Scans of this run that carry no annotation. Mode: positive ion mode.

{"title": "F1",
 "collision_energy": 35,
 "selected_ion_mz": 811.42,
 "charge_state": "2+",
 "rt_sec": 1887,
 "mz": [666.37,680.19,680.90,723.09,727.84,736.76,737.44,788.48,793.25,793.98,995.41,1065.40,1066.42,1164.55,1165.50,1166.58,1221.74,1222.62],
 "rel": [21,51,17,12,4,100,31,24,4,8,4,4,7,8,17,4,5,8]}

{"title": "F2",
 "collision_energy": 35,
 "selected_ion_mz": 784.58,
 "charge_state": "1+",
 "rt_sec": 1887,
 "mz": [399.23,445.63,453.32,485.49,502.27,504.32,520.19,522.62,573.40,595.54,601.96,623.33,643.71,693.69,708.27,737.35,738.83,766.34],
 "rel": [22,39,37,20,72,78,30,27,45,40,23,24,20,29,18,31,26,100]}

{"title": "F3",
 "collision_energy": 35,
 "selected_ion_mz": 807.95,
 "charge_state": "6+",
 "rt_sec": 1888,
 "mz": [527.52,685.28,696.35,741.75,742.54,759.85,767.16,790.65,840.63,846.79,847.47,903.60,918.97,919.60,963.31,1012.88,1050.53,1120.55],
 "rel": [7,14,9,17,8,67,10,10,19,21,15,20,30,17,8,100,15,26]}

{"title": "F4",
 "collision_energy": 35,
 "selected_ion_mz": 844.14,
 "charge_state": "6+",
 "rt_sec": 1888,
 "mz": [676.47,685.48,732.97,741.83,742.51,814.49,877.85,894.76,895.40,903.59,910.76,952.17,972.96,991.85,1072.84,1085.40,1086.01,1193.35],
 "rel": [10,27,14,40,18,100,20,15,88,20,10,15,20,58,11,60,59,21]}

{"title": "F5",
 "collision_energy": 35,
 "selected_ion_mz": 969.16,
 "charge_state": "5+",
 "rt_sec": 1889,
 "mz": [418.80,649.62,662.92,697.17,742.03,807.25,840.51,872.88,933.39,955.20,1028.61,1120.59,1121.66,1122.59,1160.36,1287.71,1770.18],
 "rel": [15,9,17,6,4,4,24,6,4,31,7,100,22,12,17,5,4]}

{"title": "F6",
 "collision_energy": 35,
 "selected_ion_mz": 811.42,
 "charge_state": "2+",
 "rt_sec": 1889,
 "mz": [666.22,679.91,680.52,722.68,723.53,727.70,736.78,737.46,788.31,788.98,793.61,801.99,1065.44,1066.47,1164.50,1165.54,1166.56,1222.53],
 "rel": [14,14,51,11,5,5,100,36,19,7,10,4,5,9,8,18,7,9]}

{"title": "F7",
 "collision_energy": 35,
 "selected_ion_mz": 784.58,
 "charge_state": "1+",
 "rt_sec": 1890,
 "mz": [228.51,309.13,379.21,387.21,407.50,454.10,502.35,504.22,520.27,522.43,549.69,555.35,556.01,674.60,736.93,752.30,753.47,766.50],
 "rel": [29,15,12,7,19,8,69,100,40,74,14,9,42,15,10,23,10,4]}

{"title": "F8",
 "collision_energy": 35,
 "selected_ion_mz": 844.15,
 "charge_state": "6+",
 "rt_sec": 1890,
 "mz": [628.78,685.50,733.03,741.99,814.45,877.72,895.31,903.58,910.69,923.63,951.59,972.79,991.53,992.17,1072.35,1085.16,1085.89,1193.23],
 "rel": [9,23,15,59,82,27,100,24,16,15,15,24,28,44,17,56,83,20]}

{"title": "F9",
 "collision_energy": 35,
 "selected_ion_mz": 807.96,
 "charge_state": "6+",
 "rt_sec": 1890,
 "mz": [603.00,676.45,685.37,733.06,742.02,759.80,767.36,840.66,846.84,847.48,900.20,903.48,919.16,963.07,987.33,1012.74,1120.36,1121.01],
 "rel": [9,8,22,10,21,87,9,29,14,11,15,34,53,11,8,100,22,12]}

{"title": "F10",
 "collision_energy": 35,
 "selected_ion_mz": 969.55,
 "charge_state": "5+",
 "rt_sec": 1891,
 "mz": [439.23,561.76,628.85,685.45,733.27,741.72,829.39,836.80,848.34,888.52,1075.16,1088.72,1120.71,1159.00,1159.63,1196.30,1518.39,1519.12],
 "rel": [3,4,3,12,11,10,9,6,6,6,3,3,100,6,4,8,4,5]}

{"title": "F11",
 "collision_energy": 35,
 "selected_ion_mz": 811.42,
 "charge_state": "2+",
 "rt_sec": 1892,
 "mz": [666.22,671.47,680.21,681.06,722.87,723.58,727.78,736.78,737.47,788.50,793.62,995.45,1065.43,1066.40,1164.54,1165.52,1166.57,1222.60],
 "rel": [17,5,53,18,17,5,5,100,30,29,11,4,3,10,10,22,6,8]}

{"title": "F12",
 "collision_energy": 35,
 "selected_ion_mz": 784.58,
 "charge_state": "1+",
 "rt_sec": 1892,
 "mz": [346.92,454.15,502.38,504.42,520.07,522.32,547.32,553.57,601.20,643.29,663.20,710.40,730.20,738.17,743.58,748.29,752.49,766.97],
 "rel": [13,53,100,32,26,26,14,43,13,14,13,23,19,26,43,18,13,12]}

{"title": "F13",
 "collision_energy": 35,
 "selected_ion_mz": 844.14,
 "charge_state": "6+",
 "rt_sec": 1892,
 "mz": [628.92,677.24,685.43,733.48,741.96,790.63,814.49,877.75,895.36,903.59,910.74,923.76,951.69,972.77,987.46,991.78,1085.64,1193.37],
 "rel": [8,9,15,9,48,10,70,15,76,18,12,12,15,26,9,50,100,15]}

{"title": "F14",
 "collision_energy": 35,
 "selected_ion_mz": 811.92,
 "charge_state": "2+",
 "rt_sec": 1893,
 "mz": [666.17,666.96,680.24,680.98,723.15,728.27,736.65,737.44,788.73,789.49,794.29,1066.46,1067.51,1164.63,1165.53,1166.54,1222.50,1223.55],
 "rel": [7,12,30,50,15,6,38,100,18,5,9,6,6,7,10,17,5,8]}

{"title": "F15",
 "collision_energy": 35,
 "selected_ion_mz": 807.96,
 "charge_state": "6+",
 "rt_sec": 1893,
 "mz": [602.60,685.45,686.38,696.49,732.88,742.02,759.76,767.11,838.15,840.53,846.91,869.05,899.99,903.44,919.07,963.12,1012.76,1120.51],
 "rel": [10,18,9,9,13,25,68,14,9,15,22,12,12,26,53,9,100,20]}

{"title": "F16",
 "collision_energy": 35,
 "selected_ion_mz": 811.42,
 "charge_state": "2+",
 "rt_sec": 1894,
 "mz": [666.13,666.93,680.24,680.98,722.78,723.59,727.94,736.33,736.98,737.88,788.50,793.59,995.51,1066.48,1164.52,1165.58,1166.61,1222.53],
 "rel": [16,5,53,13,16,5,8,15,100,4,20,8,4,8,9,21,6,6]}

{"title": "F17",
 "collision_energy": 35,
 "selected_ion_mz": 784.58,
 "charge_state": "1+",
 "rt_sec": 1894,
 "mz": [282.44,454.10,460.27,502.35,504.53,522.29,601.89,603.96,646.19,659.84,710.31,715.20,738.60,739.99,755.36,765.86,766.48,767.31],
 "rel": [14,40,27,79,100,76,54,23,16,45,21,30,43,30,15,29,58,43]}

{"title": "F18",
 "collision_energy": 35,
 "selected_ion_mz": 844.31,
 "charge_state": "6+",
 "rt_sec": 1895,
 "mz": [628.71,676.35,685.25,732.93,741.98,790.99,814.36,877.69,895.21,903.32,923.44,951.55,972.72,991.74,1072.50,1085.49,1193.31,1482.70],
 "rel": [7,11,21,21,53,10,99,21,100,20,19,8,19,57,12,86,14,9]}

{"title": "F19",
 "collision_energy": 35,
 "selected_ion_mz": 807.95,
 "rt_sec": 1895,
 "mz": [527.44,671.35,676.43,685.40,696.43,715.55,718.44,733.08,734.05,741.80,742.50,759.87,761.02,762.09,767.31,780.43,788.14,790.44],
 "rel": [5,5,7,29,14,7,8,8,4,34,10,100,5,4,10,5,8,13]}

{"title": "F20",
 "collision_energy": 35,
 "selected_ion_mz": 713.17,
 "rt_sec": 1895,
 "mz": [260.09,328.19,331.07,345.13,346.19,353.07,361.17],
 "rel": [7,6,4,2,5,9,100]}

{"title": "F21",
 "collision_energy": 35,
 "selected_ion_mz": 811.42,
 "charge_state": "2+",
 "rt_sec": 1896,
 "mz": [666.21,667.00,680.21,680.98,722.87,723.61,728.06,736.89,737.91,788.23,788.99,793.59,995.40,1066.43,1164.69,1165.54,1166.55,1222.45],
 "rel": [14,4,41,10,12,5,7,100,6,12,9,9,4,7,8,16,4,6]}

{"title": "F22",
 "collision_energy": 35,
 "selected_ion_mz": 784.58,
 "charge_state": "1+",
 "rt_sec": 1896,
 "mz": [307.97,466.83,498.06,502.32,504.18,520.54,522.36,561.45,601.10,643.47,671.44,715.82,717.80,743.85,745.87,762.47,766.86,767.57],
 "rel": [46,24,29,82,87,98,44,19,66,38,37,91,35,27,23,51,69,100]}

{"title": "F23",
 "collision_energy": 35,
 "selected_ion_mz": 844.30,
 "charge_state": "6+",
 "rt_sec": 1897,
 "mz": [677.56,685.26,733.00,741.78,742.46,810.36,814.31,815.21,877.83,895.15,903.56,910.81,923.35,951.67,972.57,991.75,1085.50,1086.28],
 "rel": [9,20,9,47,17,9,70,9,16,100,19,21,20,11,9,52,86,14]}

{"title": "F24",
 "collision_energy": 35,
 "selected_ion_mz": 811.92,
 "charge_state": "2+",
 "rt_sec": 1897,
 "mz": [666.29,667.05,680.12,680.79,681.47,722.73,723.50,728.55,736.64,737.44,788.74,789.47,794.16,1066.49,1164.55,1165.55,1166.54,1223.59],
 "rel": [10,9,22,43,11,5,15,5,31,100,18,8,11,6,5,13,14,6]}

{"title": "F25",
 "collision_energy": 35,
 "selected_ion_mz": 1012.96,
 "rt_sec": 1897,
 "mz": [471.13,481.19,512.42,518.94,554.43,614.20,624.26,628.67,629.49,645.28,683.50,881.30,897.78],
 "rel": [22,44,22,100,94,24,6,55,41,36,20,38,69]}

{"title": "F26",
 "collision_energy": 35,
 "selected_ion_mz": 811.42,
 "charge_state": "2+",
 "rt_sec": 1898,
 "mz": [666.24,680.25,680.97,722.97,727.62,728.38,736.76,737.47,788.50,793.58,994.38,1065.51,1066.46,1164.52,1165.52,1166.56,1221.48,1222.45],
 "rel": [16,53,16,20,4,5,100,34,19,6,4,6,7,7,20,6,5,7]}

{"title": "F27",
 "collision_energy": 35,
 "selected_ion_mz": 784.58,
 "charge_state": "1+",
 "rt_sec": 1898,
 "mz": [315.94,410.67,454.28,467.95,502.30,504.25,507.52,520.41,539.46,584.27,599.38,601.38,670.70,679.35,680.92,736.21,766.21,766.98],
 "rel": [17,26,25,22,18,100,47,55,40,30,22,40,24,50,28,27,40,16]}

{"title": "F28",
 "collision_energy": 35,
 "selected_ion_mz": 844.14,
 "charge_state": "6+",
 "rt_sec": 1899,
 "mz": [629.01,685.39,732.88,741.92,814.44,877.70,895.19,903.36,910.84,923.42,951.41,972.71,987.75,991.78,1072.35,1073.15,1085.48,1193.35],
 "rel": [13,31,17,70,94,22,100,23,18,34,21,25,15,75,24,13,96,23]}

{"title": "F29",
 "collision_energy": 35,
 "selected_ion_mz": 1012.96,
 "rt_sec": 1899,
 "mz": [314.43,482.19,486.00,510.68,671.12,676.18,681.18,730.53,732.60,733.24,783.26,833.29,837.41,839.88,903.21,914.19,923.39,924.91],
 "rel": [24,48,20,32,43,64,27,16,100,42,11,14,25,31,14,28,11,21]}

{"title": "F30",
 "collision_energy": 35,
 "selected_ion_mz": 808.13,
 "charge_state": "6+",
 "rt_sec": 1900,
 "mz": [602.78,685.60,718.24,741.99,759.94,767.24,788.11,790.44,840.72,846.94,847.64,899.95,903.51,919.09,963.08,987.37,1012.98,1120.62],
 "rel": [9,15,6,27,58,9,7,9,13,17,5,10,19,28,5,5,100,23]}

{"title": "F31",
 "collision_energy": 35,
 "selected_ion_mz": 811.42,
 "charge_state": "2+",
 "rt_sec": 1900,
 "mz": [666.20,666.98,680.21,680.97,722.89,728.24,736.91,737.93,788.51,793.62,995.52,1065.33,1066.38,1164.54,1165.54,1166.59,1222.49,1223.51],
 "rel": [8,4,44,14,17,5,100,5,19,9,3,3,5,7,15,4,6,4]}

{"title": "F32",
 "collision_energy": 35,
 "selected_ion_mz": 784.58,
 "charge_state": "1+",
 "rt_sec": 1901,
 "mz": [321.37,412.23,443.35,484.18,502.46,504.27,520.45,522.25,525.89,601.54,608.14,626.03,637.53,638.77,654.53,728.17,757.92,762.98],
 "rel": [9,21,8,17,39,42,37,22,8,10,14,23,8,19,16,100,8,10]}

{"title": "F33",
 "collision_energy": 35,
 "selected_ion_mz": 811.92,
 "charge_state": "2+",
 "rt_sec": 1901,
 "mz": [666.07,666.91,680.35,681.05,723.52,737.10,737.96,788.78,789.68,794.15,1066.50,1067.54,1164.58,1165.52,1166.52,1167.54,1222.54,1223.48],
 "rel": [5,10,29,28,10,100,18,14,5,11,4,5,4,11,14,5,5,8]}

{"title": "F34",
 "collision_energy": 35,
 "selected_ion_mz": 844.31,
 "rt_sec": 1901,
 "mz": [602.61,628.99,662.56,671.37,685.29,685.93,715.05,715.87,724.05,733.04,733.98,741.74,742.46,752.74,790.87,814.39,815.54,828.81],
 "rel": [10,10,9,9,31,18,14,12,7,34,9,62,21,6,21,100,8,7]}

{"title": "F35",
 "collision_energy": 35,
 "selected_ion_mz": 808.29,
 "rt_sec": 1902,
 "mz": [527.24,602.22,603.13,628.75,676.45,680.37,685.56,696.57,715.76,732.86,733.80,741.71,742.46,759.95,761.38,767.34,780.37,790.69],
 "rel": [3,3,7,9,4,5,18,9,4,9,6,25,21,100,4,11,6,6]}

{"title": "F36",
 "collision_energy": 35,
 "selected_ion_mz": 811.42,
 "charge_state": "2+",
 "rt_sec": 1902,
 "mz": [666.28,680.19,680.92,722.85,723.54,727.79,728.51,736.73,737.46,788.46,793.55,995.47,1065.41,1066.42,1164.63,1165.59,1166.56,1222.63],
 "rel": [13,43,18,15,5,3,3,100,34,24,10,4,4,8,9,15,6,5]}

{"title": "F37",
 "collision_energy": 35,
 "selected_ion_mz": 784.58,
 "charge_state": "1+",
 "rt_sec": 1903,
 "mz": [443.39,453.79,502.36,504.27,520.36,522.26,571.49,601.59,638.45,643.49,672.26,677.04,740.09,741.83,752.31,766.46,767.40],
 "rel": [7,8,100,37,32,7,17,6,5,3,9,9,5,7,10,5,7]}

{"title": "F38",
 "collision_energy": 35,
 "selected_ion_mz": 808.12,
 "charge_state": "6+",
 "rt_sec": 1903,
 "mz": [676.56,685.30,732.95,742.07,759.89,788.16,790.62,838.13,840.81,846.79,847.57,900.09,903.30,904.05,919.08,1012.88,1050.51,1120.42],
 "rel": [6,10,6,17,58,7,6,6,18,13,11,7,13,7,39,100,7,9]}

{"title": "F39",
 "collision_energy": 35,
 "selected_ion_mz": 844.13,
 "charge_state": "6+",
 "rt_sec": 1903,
 "mz": [676.55,677.43,685.50,733.12,742.04,814.46,890.73,895.28,903.95,910.64,923.40,951.54,952.16,972.60,973.38,991.77,1085.62,1193.38],
 "rel": [9,7,15,14,45,65,8,69,14,11,13,10,10,16,8,43,100,14]}

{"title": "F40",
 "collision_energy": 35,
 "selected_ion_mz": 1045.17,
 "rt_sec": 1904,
 "mz": [733.95,792.12,801.73,829.62,830.44,867.06,903.52,915.10,933.00,942.15,960.51,980.69,981.72,989.14,997.31,1014.14,1016.88,1017.54],
 "rel": [14,14,38,100,88,14,58,28,24,14,23,28,35,43,20,23,31,28]}

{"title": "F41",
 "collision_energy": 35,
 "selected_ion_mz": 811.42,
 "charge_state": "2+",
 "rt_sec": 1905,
 "mz": [666.20,666.87,680.19,680.99,722.97,727.96,736.74,737.49,788.43,793.55,995.42,1065.39,1066.44,1164.46,1165.51,1166.54,1222.53,1223.50],
 "rel": [14,6,59,16,19,9,100,32,30,14,4,6,10,10,23,7,7,5]}

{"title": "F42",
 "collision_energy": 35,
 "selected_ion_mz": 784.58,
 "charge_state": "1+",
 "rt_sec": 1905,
 "mz": [315.86,453.02,454.43,466.25,502.37,504.38,520.45,522.50,596.94,601.41,609.04,612.55,643.24,652.92,661.56,693.08,721.49,750.32],
 "rel": [42,13,20,6,100,77,34,67,26,17,8,16,24,24,39,67,24,52]}

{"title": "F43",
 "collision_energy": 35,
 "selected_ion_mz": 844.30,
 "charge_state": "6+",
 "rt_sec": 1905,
 "mz": [685.45,732.82,741.96,814.46,877.75,895.29,903.55,910.62,923.51,972.92,987.69,991.63,992.28,1072.54,1085.31,1085.93,1123.20,1193.34],
 "rel": [28,8,41,88,14,100,18,9,14,12,8,45,13,10,69,31,9,18]}

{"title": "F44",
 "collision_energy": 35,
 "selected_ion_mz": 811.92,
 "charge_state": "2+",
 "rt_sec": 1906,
 "mz": [666.22,666.93,680.20,680.89,722.86,723.51,728.19,736.60,737.43,788.92,793.89,1066.46,1067.50,1164.61,1165.66,1166.55,1222.46,1223.56],
 "rel": [10,11,19,52,9,10,6,32,100,22,10,5,6,7,11,10,3,7]}

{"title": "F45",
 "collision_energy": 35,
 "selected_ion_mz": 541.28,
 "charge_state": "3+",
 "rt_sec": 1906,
 "mz": [482.11,491.32,497.83,509.65,525.42,582.63,679.99,736.52],
 "rel": [3,11,5,9,7,2,4,100]}

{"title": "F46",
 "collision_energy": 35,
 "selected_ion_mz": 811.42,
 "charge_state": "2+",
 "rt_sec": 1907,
 "mz": [666.19,666.82,680.15,680.94,722.40,723.04,727.88,736.74,737.41,788.50,793.63,995.53,1065.42,1066.54,1164.59,1165.50,1222.55,1223.54],
 "rel": [16,4,43,22,4,17,7,100,38,25,9,4,5,5,7,19,9,4]}

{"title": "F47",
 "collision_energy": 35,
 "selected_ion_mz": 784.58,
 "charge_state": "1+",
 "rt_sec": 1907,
 "mz": [309.06,416.55,501.95,502.56,504.32,520.30,522.26,553.51,564.16,601.80,650.51,654.28,655.56,671.45,694.09,743.97,752.12,766.82],
 "rel": [22,21,22,41,100,47,55,48,34,13,14,14,28,71,26,46,11,20]}

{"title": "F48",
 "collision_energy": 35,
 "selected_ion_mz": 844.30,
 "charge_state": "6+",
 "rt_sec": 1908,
 "mz": [628.86,685.69,732.90,741.92,790.76,814.34,894.88,895.50,903.48,923.47,951.60,972.46,973.16,987.59,991.64,1085.48,1122.93,1193.22],
 "rel": [14,21,15,44,13,76,38,54,17,25,17,13,22,13,50,100,14,23]}

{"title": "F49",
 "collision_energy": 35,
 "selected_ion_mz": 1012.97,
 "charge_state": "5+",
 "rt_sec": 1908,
 "mz": [555.84,656.81,686.17,742.45,829.34,850.73,976.35,1125.67,1151.00,1193.34,1196.07,1231.37,1257.13],
 "rel": [21,37,41,20,15,6,21,22,25,100,14,88,26]}

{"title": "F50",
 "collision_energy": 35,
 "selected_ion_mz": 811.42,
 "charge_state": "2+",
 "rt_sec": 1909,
 "mz": [666.15,666.98,679.86,680.49,723.00,727.68,736.77,737.45,788.44,793.56,995.45,1065.50,1066.47,1164.49,1165.53,1166.55,1221.59,1222.57],
 "rel": [17,6,20,51,16,4,100,31,26,10,5,7,7,8,21,5,5,11]}

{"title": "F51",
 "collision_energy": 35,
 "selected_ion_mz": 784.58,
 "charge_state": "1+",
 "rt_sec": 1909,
 "mz": [454.20,471.89,488.13,493.17,502.43,503.93,513.22,522.34,571.78,575.28,601.25,611.28,631.18,674.43,701.92,738.49,753.34,766.25],
 "rel": [21,12,15,22,100,22,29,52,38,10,9,13,12,16,18,34,9,11]}

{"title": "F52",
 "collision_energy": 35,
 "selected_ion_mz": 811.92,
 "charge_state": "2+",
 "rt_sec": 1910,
 "mz": [666.60,667.32,680.18,680.92,722.82,723.56,736.60,737.44,788.85,789.50,793.72,794.56,1067.51,1164.54,1165.49,1166.48,1167.63,1223.51],
 "rel": [11,5,18,51,8,15,26,100,18,6,8,8,6,6,9,15,5,6]}

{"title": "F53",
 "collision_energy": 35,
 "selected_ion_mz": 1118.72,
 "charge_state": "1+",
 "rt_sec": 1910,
 "mz": [385.29,541.44,1075.81],
 "rel": [100,29,65]}

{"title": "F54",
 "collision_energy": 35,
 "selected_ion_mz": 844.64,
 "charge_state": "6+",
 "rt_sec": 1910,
 "mz": [629.02,685.46,732.80,733.77,741.99,790.77,814.49,877.66,895.39,903.66,923.52,951.49,972.60,973.48,987.72,991.86,1085.65,1193.52],
 "rel": [10,25,11,10,54,10,91,11,80,26,11,10,14,15,10,50,100,27]}

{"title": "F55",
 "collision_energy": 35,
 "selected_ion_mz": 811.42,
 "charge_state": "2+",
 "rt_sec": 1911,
 "mz": [308.30,666.21,666.97,680.20,680.92,722.71,723.48,727.77,736.77,737.49,788.45,793.59,794.49,1066.44,1164.58,1165.50,1166.60,1222.56],
 "rel": [4,17,4,52,22,14,4,4,100,31,21,9,4,9,13,23,8,8]}

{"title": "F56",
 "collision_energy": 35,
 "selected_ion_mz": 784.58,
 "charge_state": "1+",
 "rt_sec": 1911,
 "mz": [319.35,444.37,453.62,502.33,504.27,520.20,558.66,567.68,600.73,644.21,654.27,658.99,717.61,738.36,740.18,748.26,766.31,767.14],
 "rel": [22,22,17,76,79,22,9,20,7,23,18,8,18,100,16,7,44,21]}

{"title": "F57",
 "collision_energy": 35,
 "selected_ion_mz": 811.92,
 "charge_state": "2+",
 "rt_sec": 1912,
 "mz": [666.23,666.89,680.08,680.94,681.84,722.78,723.53,728.57,736.62,737.45,788.98,794.07,1067.52,1164.66,1165.54,1166.54,1222.47,1223.62],
 "rel": [5,12,24,50,5,12,17,6,31,100,29,10,7,6,12,17,6,8]}

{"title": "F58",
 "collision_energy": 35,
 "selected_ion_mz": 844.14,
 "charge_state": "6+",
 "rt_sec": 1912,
 "mz": [628.55,677.79,685.22,742.01,814.28,895.08,903.52,910.56,923.37,924.21,951.40,952.41,972.92,987.30,991.42,992.25,1072.20,1085.50],
 "rel": [12,11,13,33,25,100,12,12,13,15,11,13,60,12,26,21,20,62]}

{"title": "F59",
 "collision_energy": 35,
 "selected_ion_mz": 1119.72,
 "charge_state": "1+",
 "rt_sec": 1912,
 "mz": [597.72,614.40,672.45,795.51,837.40,957.35],
 "rel": [79,100,39,37,45,80]}

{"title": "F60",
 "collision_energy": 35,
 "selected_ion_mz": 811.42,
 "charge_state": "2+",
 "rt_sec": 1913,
 "mz": [666.20,680.15,680.93,722.35,722.99,736.68,737.42,788.19,788.90,793.09,793.87,1065.40,1066.47,1164.45,1165.51,1166.48,1221.48,1222.55],
 "rel": [16,53,9,4,14,100,20,19,4,6,7,7,6,12,15,5,5,5]}

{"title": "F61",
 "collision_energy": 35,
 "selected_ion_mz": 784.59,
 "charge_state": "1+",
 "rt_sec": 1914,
 "mz": [400.33,418.55,502.36,504.43,520.17,522.49,564.09,601.47,608.15,627.91,647.76,668.75,694.01,697.72,716.17,720.05,735.57,750.84],
 "rel": [10,20,100,90,46,10,8,9,16,9,15,18,8,11,52,7,15,23]}

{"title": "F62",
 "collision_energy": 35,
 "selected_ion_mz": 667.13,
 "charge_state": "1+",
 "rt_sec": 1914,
 "mz": [230.13,269.07,305.05,323.13,330.21,345.09],
 "rel": [3,6,2,11,9,100]}

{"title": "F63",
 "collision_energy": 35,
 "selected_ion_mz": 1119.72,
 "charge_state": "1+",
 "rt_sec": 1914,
 "mz": [363.28,435.33,516.57,715.24,734.09,782.37,795.49,796.59,867.51,879.58,941.12,953.06],
 "rel": [95,23,49,44,25,23,100,36,72,11,36,32]}

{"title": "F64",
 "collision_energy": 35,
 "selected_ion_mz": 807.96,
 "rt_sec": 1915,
 "mz": [527.53,549.64,602.77,628.74,658.98,676.33,685.28,686.01,696.72,718.32,732.94,741.81,742.51,759.83,767.24,780.33,790.33,791.18],
 "rel": [6,6,9,6,7,8,12,8,7,6,6,32,5,100,19,11,7,7]}

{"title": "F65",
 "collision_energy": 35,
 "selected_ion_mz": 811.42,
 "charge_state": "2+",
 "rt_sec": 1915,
 "mz": [666.25,666.96,680.22,680.96,722.85,736.79,737.46,788.47,793.22,793.97,995.40,1065.51,1066.53,1164.46,1165.46,1166.59,1222.54,1223.65],
 "rel": [12,4,51,16,16,100,28,26,6,8,3,6,8,8,17,6,8,4]}

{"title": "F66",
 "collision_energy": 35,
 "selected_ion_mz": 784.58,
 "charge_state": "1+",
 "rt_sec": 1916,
 "mz": [502.39,504.42,520.19,522.39,530.46,536.15,539.14,601.61,631.07,661.29,678.46,687.39,693.93,706.48,722.36,734.92,742.90,765.26],
 "rel": [100,76,54,79,37,58,25,22,17,31,25,28,16,17,20,29,17,52]}

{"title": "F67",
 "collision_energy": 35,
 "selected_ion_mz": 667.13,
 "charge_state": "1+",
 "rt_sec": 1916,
 "mz": [230.10,269.18,305.13,323.01,330.13,345.09],
 "rel": [2,4,3,12,9,100]}

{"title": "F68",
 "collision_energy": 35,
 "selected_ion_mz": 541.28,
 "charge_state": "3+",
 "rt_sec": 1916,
 "mz": [482.00,491.30,497.86,509.74,525.65,679.96,736.52,737.46],
 "rel": [3,14,5,5,5,7,100,4]}

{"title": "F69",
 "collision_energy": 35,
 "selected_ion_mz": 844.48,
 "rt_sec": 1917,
 "mz": [572.43,620.90,628.62,671.73,672.39,676.53,677.36,685.25,685.87,696.51,715.21,732.72,733.48,741.97,742.98,790.49,791.15,814.46],
 "rel": [4,4,8,8,5,11,7,20,8,4,13,8,12,44,6,10,15,100]}

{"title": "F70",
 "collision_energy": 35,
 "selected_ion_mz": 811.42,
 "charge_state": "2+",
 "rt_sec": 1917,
 "mz": [666.38,680.00,680.71,722.74,723.42,727.76,736.44,737.04,788.54,793.71,802.00,1065.46,1066.46,1164.62,1165.53,1166.58,1221.48,1222.52],
 "rel": [12,24,49,12,6,4,27,100,18,13,4,4,8,10,16,5,4,9]}

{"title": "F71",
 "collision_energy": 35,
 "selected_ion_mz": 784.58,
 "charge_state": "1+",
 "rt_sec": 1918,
 "mz": [368.62,386.72,438.25,454.28,502.41,504.48,520.58,521.95,522.57,529.58,599.29,601.31,609.18,610.43,643.87,670.94,738.38,752.44],
 "rel": [9,16,17,13,36,100,19,10,39,14,15,15,9,10,9,11,13,10]}

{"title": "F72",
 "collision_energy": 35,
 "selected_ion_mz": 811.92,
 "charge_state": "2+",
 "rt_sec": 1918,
 "mz": [666.18,666.98,680.56,681.42,722.83,723.59,728.15,736.65,737.43,788.79,789.44,794.14,1066.51,1067.45,1164.64,1165.57,1166.53,1223.56],
 "rel": [7,14,68,10,9,9,6,43,100,23,8,12,6,6,7,11,15,8]}

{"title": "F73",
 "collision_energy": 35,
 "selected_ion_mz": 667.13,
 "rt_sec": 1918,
 "mz": [230.15,269.13,305.14,323.09,330.18,345.05],
 "rel": [2,5,2,11,9,100]}

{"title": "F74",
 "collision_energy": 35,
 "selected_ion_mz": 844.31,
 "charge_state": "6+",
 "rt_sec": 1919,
 "mz": [676.15,685.46,732.84,741.81,791.04,814.30,877.51,895.14,903.48,910.48,972.55,991.63,992.33,1072.28,1085.17,1085.82,1193.03,1482.70],
 "rel": [13,14,15,44,12,81,17,100,26,16,31,58,16,18,33,57,21,13]}

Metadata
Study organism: Spinacia oleracea
MS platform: LTQ-FT (Thermo Fisher Scientific)
Sample: organism: Spinacia oleracea; cultivar: Kanaji; tissue: leaf
Project: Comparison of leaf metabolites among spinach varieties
